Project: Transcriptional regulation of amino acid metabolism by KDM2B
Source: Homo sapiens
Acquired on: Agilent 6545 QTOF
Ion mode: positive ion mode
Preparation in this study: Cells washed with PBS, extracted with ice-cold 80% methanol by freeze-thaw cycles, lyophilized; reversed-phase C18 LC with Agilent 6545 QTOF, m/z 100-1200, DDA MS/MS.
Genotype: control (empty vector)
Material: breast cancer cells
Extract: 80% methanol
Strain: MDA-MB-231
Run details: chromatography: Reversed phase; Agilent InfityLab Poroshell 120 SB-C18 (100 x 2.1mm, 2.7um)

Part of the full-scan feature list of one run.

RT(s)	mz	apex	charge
12	90.055	2.4e5	-
13	172.977	6.4e5	-
16	90.092	2.4e5	-
29	173.028	6.5e5	-
37	90.055	2.2e5	-
41	90.092	2.3e5	-
47	136.953	4.3e5	-
57	302.140	2.0e5	-
58	245.081	3.2e5	-
58	111.023	1.9e5	-
58	292.141	1.9e5	-
58	343.144	4.6e5	2
58	246.090	2.2e5	-
59	174.136	1.3e6	2
59	230.117	3.1e5	-
59	287.175	2.8e5	-
59	136.602	1.7e5	-
60	214.139	1.6e6	-
60	271.197	8.8e5	1
60	183.141	6.6e5	2
60	204.111	1.6e5	-
60	291.639	1.1e6	-
60	328.120	6.9e5	1
60	325.627	6.2e5	2
60	263.941	4.5e5	-
60	344.946	3.9e5	1
60	344.097	2.9e5	-
60	216.137	2.4e5	-
60	145.049	2.3e5	-
60	385.178	2.2e5	-
60	317.900	1.7e5	-
60	249.961	1.7e5	-
61	248.976	1.3e6	-
61	102.617	9.0e5	-
61	286.958	8.2e5	1
61	200.973	7.3e5	-
61	200.766	5.5e5	3
61	94.104	5.1e5	-
61	300.974	4.1e5	1
61	176.974	4.0e5	-
